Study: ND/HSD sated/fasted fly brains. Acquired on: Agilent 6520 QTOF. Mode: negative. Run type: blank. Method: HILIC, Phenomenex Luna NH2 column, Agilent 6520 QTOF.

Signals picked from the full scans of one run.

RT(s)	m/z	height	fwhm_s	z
489	235.179	6.7e2	9	-
490	209.067	7.8e2	37	-
491	288.908	9.9e2	9	-
491	120.040	8.4e2	10	-
493	212.912	6.0e2	12	-
494	253.021	8.1e2	23	-
494	310.899	7.7e2	49	-
494	122.967	5.9e2	70	-
494	263.051	5.6e2	16	-
495	958.973	1.0e3	65	-
495	312.904	7.6e2	12	-
495	233.921	7.3e2	10	-
495	138.941	6.9e2	41	-
495	271.084	5.7e2	10	-
496	192.902	1.1e3	43	-
496	315.253	6.7e2	14	-
497	212.074	5.8e2	31	-
501	807.992	8.9e2	47	-
501	253.017	8.0e2	29	-
501	1016.996	5.7e2	6	-
502	285.046	1.3e3	57	-
502	176.983	1.3e3	37	-
502	396.859	6.0e2	9	-
504	234.921	1.1e3	21	-
504	120.039	8.9e2	3	-
504	254.958	7.2e2	44	-
505	312.907	1.2e3	44	-
505	186.974	8.1e2	37	-
507	338.895	5.7e2	7	-
508	115.076	8.6e2	16	-
508	94.982	6.0e2	6	-
509	706.994	6.7e2	72	-
510	727.990	6.4e2	13	-
511	417.075	7.3e2	9	-
512	261.061	9.1e2	11	-
512	288.909	8.0e2	38	-
514	335.904	8.2e2	28	-
514	268.154	5.5e2	13	-
515	388.815	5.4e2	35	-
517	254.905	9.7e2	22	-
517	338.899	5.8e2	8	-
518	314.903	5.5e2	11	-
518	114.925	5.5e2	56	-
520	199.170	9.1e2	44	-
520	352.855	8.1e2	62	-
520	254.958	7.8e2	25	-
520	275.106	7.5e2	16	-
520	605.997	5.7e2	18	-
521	354.851	5.9e2	14	-
522	121.029	8.0e2	10	-
522	177.038	7.5e2	6	-
522	227.203	6.0e2	24	-
522	356.994	5.7e2	30	-
523	1042.042	8.6e2	69	-
523	272.879	5.7e2	34	-
525	338.894	6.5e2	7	-
526	254.902	7.9e2	9	-
526	1031.982	7.8e2	56	-
526	396.861	6.5e2	10	-
527	337.896	6.3e2	10	-
528	794.006	5.9e2	39	-
530	435.081	9.8e2	7	-
530	212.073	6.3e2	48	-
531	186.973	9.9e2	55	-
532	337.898	6.8e2	36	-
532	338.897	6.0e2	16	-
532	212.914	5.6e2	10	-
532	354.854	5.6e2	35	-
533	396.857	7.0e2	11	-
533	199.167	6.6e2	9	-
535	234.923	8.2e2	13	-
538	271.090	6.4e2	14	-
539	249.028	1.0e3	5	-
539	129.093	6.7e2	8	-
540	156.948	1.3e3	74	-
540	254.904	1.0e3	24	-
541	204.911	6.1e2	11	-
542	435.085	7.5e2	8	-
542	212.912	6.0e2	22	-
544	310.898	8.1e2	7	-
544	261.056	6.8e2	13	-
544	257.926	5.4e2	9	-
546	253.019	7.6e2	14	-
546	335.900	5.8e2	27	-
549	177.040	1.0e3	81	-
549	352.856	5.5e2	14	-
550	254.956	6.8e2	22	-
551	881.023	7.1e2	27	-
551	196.932	6.2e2	8	-
552	253.022	8.1e2	10	-
552	435.080	7.4e2	11	-
552	330.983	5.7e2	19	-
552	352.852	5.5e2	13	-
553	121.030	6.5e2	27	-
555	706.993	9.3e2	17	-
555	958.973	7.9e2	30	-
555	199.170	7.7e2	28	-
555	605.995	7.4e2	16	-
555	225.081	5.5e2	5	-
556	120.038	9.7e2	36	-
556	176.928	9.2e2	71	-
556	807.990	8.1e2	37	-
556	115.077	8.0e2	45	-
556	119.974	7.0e2	8	-
556	256.235	6.3e2	38	-
556	204.915	6.3e2	11	-
557	235.183	6.2e2	11	-
558	285.043	1.1e3	10	-
564	135.971	6.3e2	41	-
566	292.892	1.3e3	21	-
566	188.938	6.4e2	37	-
567	310.898	1.0e3	30	-
567	129.091	6.2e2	33	-
568	114.924	6.2e2	9	-
568	215.041	5.9e2	16	-
569	234.922	9.9e2	22	-
569	214.914	8.0e2	6	-
569	330.982	5.5e2	11	-
570	1042.037	7.5e2	19	-
570	794.010	5.4e2	45	-
571	1031.975	6.2e2	24	-
571	230.983	5.4e2	9	-
572	312.901	5.6e2	11	-
573	263.048	7.0e2	25	-
573	354.850	6.7e2	7	-
573	241.215	5.7e2	14	-
574	156.951	1.3e3	10	-
574	176.930	1.2e3	13	-
575	138.940	1.0e3	48	-
575	199.168	7.5e2	22	-
575	122.967	7.3e2	40	-
576	204.914	6.1e2	23	-
576	150.938	5.9e2	9	-
576	138.019	5.9e2	11	-
576	272.879	5.5e2	20	-
577	176.927	1.1e3	20	-
577	192.902	1.1e3	67	-
577	285.046	9.5e2	30	-
577	209.936	5.8e2	7	-
579	235.180	6.7e2	29	-
580	256.233	5.9e2	11	-
581	227.201	7.9e2	62	-
581	120.039	7.5e2	32	-
581	152.934	6.1e2	15	-
581	706.994	6.0e2	66	-
581	1042.047	6.0e2	34	-
582	253.018	7.7e2	35	-
582	152.937	6.7e2	8	-
582	280.989	6.3e2	8	-
583	254.905	1.0e3	57	-
583	281.250	6.8e2	30	-
583	958.970	6.7e2	71	-
584	352.855	6.4e2	23	-
584	135.969	5.9e2	26	-
584	969.004	5.8e2	49	-
584	230.915	5.6e2	9	-
585	261.058	1.1e3	66	-
585	214.917	7.1e2	11	-
586	263.051	6.6e2	10	-
592	137.935	7.6e2	12	-
594	254.958	1.1e3	39	-
594	122.967	9.8e2	44	-
595	258.919	1.3e3	8	-
596	312.905	7.0e2	17	-
597	254.960	1.1e3	12	-
598	138.940	1.2e3	27	-
598	186.972	7.8e2	48	-
598	212.913	7.1e2	12	-
599	1034.995	7.9e2	33	-
600	270.881	1.3e3	30	-
600	188.937	7.2e2	9	-
600	152.937	6.0e2	14	-
601	171.138	1.2e3	45	-
601	214.912	8.2e2	15	-
601	253.021	7.0e2	21	-
601	256.235	6.1e2	37	-
603	354.849	5.9e2	27	-
608	235.180	9.7e2	21	-
608	325.019	8.5e2	24	-
608	150.936	5.7e2	14	-
609	1031.982	5.6e2	27	-
609	196.901	5.6e2	10	-
610	280.983	5.9e2	11	-
610	354.856	5.5e2	11	-
611	794.001	5.7e2	10	-
611	339.031	5.6e2	41	-
612	209.068	8.1e2	52	-
612	339.034	7.5e2	16	-
612	255.022	6.1e2	11	-
612	129.091	6.0e2	29	-
612	152.933	5.8e2	23	-
613	121.028	9.9e2	11	-
613	287.911	8.4e2	63	-
613	417.071	6.5e2	8	-
614	258.921	1.1e3	17	-
614	310.898	9.1e2	16	-
614	188.938	7.5e2	6	-
615	285.045	8.8e2	23	-
615	253.019	7.5e2	27	-
615	212.911	6.1e2	11	-
